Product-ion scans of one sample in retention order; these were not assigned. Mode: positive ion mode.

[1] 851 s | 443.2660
157.804 0.05; 323.225 0.22; 341.235 1.00; 355.249 0.06; 359.246 0.29

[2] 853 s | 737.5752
60.080 0.03; 86.096 0.10; 87.099 0.04; 124.999 0.06; 184.072 1.00; 185.076 0.36; 186.077 0.30; 187.080 0.05

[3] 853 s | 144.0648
53.038 0.10; 55.054 0.31; 56.049 0.69; 57.033 0.07; 60.044 0.11; 68.049 0.16; 69.069 0.73; 70.065 0.84; 80.049 0.11; 81.033 0.12; 84.044 0.46; 84.080 0.10; 86.059 0.14; 86.096 0.14; 88.039 0.99; 96.044 0.24; 98.059 1.00; 98.096 0.73; 111.984 0.14; 114.054 0.07; 115.053 0.21; 116.061 0.16; 116.106 0.19; 116.971 0.10; 126.054 0.25; 129.069 0.17; 129.995 0.20; 144.065 0.52

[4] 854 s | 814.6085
60.080 0.03; 86.096 0.19; 124.999 0.08; 146.981 0.08; 184.072 1.00; 185.076 0.23; 186.077 0.19; 187.080 0.04

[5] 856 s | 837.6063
60.080 0.04; 86.096 0.14; 87.099 0.04; 124.999 0.08; 184.072 1.00; 185.076 0.28; 186.077 0.17

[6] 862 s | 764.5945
60.080 0.05; 86.096 0.16; 87.099 0.06; 124.999 0.07; 127.003 0.03; 184.072 1.00; 185.076 0.44; 186.077 0.44; 187.080 0.12; 343.195 0.03

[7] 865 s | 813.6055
86.096 0.16; 87.099 0.03; 124.999 0.06; 127.033 0.03; 184.072 1.00; 185.076 0.31; 186.077 0.19; 503.606 0.03; 570.676 0.04; 724.730 0.03

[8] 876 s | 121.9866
53.038 0.03; 57.934 1.00; 59.940 0.06; 67.054 0.04; 79.053 0.04; 94.064 0.08; 107.072 0.04; 107.971 0.14

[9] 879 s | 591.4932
55.054 0.07; 57.069 0.11; 69.069 0.07; 81.069 0.14; 83.085 0.11; 95.085 0.15; 530.711 0.06; 591.495 1.00

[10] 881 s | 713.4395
126.165 0.05; 136.930 0.26; 154.941 0.40; 172.951 0.28; 190.962 0.08; 192.956 0.16; 210.967 0.44; 228.977 0.36; 321.209 0.08; 339.218 0.16; 393.169 0.10; 431.186 0.19; 449.196 1.00; 463.215 0.06; 467.206 0.10; 475.216 0.10; 625.902 0.05; 713.434 0.12

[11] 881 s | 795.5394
86.096 0.12; 124.999 0.08; 184.072 1.00; 185.076 0.13

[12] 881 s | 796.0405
60.080 0.03; 86.096 0.14; 124.999 0.08; 184.072 1.00; 185.076 0.15

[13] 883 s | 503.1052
73.046 0.24; 91.057 0.26; 101.987 0.06; 122.132 0.05; 149.044 0.24; 151.134 0.06; 167.055 0.61; 195.177 0.05; 204.877 0.05; 239.093 0.15; 281.050 0.10; 299.060 1.00; 344.975 0.30; 359.029 0.12; 415.034 0.13

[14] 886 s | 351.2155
77.008 0.11; 91.053 0.06; 123.880 0.05; 211.080 0.10; 229.091 0.06; 337.203 0.06; 351.216 1.00

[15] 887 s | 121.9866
57.934 1.00; 59.940 0.05; 79.053 0.04; 94.064 0.05; 107.971 0.18

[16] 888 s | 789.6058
60.080 0.04; 86.096 0.16; 87.099 0.03; 124.999 0.09; 184.072 1.00; 185.076 0.31; 186.077 0.19

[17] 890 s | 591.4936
57.069 0.23; 67.054 0.12; 69.069 0.07; 71.085 0.11; 81.069 0.12; 83.085 0.13; 85.100 0.13; 95.085 0.20; 97.100 0.08; 109.100 0.11; 150.927 0.06; 237.946 0.07; 313.273 0.14; 591.497 1.00

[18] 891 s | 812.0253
60.080 0.03; 86.096 0.14; 124.999 0.08; 184.072 1.00; 185.076 0.14; 367.194 0.04

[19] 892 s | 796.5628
60.080 0.04; 86.096 0.14; 124.999 0.07; 184.072 1.00; 185.076 0.22; 186.077 0.09

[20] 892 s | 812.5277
86.096 0.16; 124.999 0.08; 184.072 1.00; 185.076 0.21; 186.077 0.07; 367.194 0.12; 368.197 0.04

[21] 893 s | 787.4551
86.096 0.11; 124.999 0.07; 184.072 1.00; 185.076 0.12

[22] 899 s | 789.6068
60.080 0.04; 86.096 0.15; 87.099 0.05; 124.999 0.08; 184.072 1.00; 185.076 0.36; 186.077 0.25; 187.080 0.03

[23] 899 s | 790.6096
60.080 0.04; 86.096 0.14; 87.099 0.06; 124.999 0.08; 184.072 1.00; 185.076 0.39; 186.077 0.42; 187.080 0.09

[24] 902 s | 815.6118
60.080 0.03; 86.096 0.15; 124.999 0.08; 184.072 1.00; 185.075 0.17; 186.077 0.20; 187.079 0.06

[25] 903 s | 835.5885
60.080 0.03; 86.096 0.20; 87.099 0.05; 124.999 0.08; 129.883 0.04; 146.981 0.12; 151.878 0.04; 184.072 1.00; 185.075 0.08; 615.002 0.03; 651.511 0.04; 652.521 0.04; 706.104 0.04

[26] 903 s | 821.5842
60.080 0.04; 71.072 0.05; 86.096 0.32; 97.896 0.03; 124.999 0.13; 181.025 0.04; 184.072 1.00; 185.075 0.11; 506.360 0.08; 526.330 0.13; 740.893 0.03

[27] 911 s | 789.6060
60.080 0.03; 86.096 0.14; 87.099 0.04; 124.999 0.08; 184.072 1.00; 185.076 0.34; 186.077 0.25; 187.080 0.03

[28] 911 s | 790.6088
60.080 0.05; 86.096 0.17; 87.099 0.07; 120.965 0.22; 124.999 0.08; 127.003 0.03; 164.007 0.21; 184.072 1.00; 185.076 0.46; 186.077 0.46; 187.080 0.10; 341.305 0.04; 649.516 0.11

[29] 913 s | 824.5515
53.897 0.04; 65.944 0.04; 76.894 0.03; 86.096 0.25; 162.954 0.18; 184.072 1.00; 234.228 0.04; 357.246 0.04

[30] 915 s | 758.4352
86.096 0.11; 110.006 0.05; 123.835 0.06; 124.999 0.09; 184.072 1.00; 719.396 0.06

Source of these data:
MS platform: Orbitrap Fusion Lumos
Method: C18 HSS T3, positive mode
Run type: blank
Study: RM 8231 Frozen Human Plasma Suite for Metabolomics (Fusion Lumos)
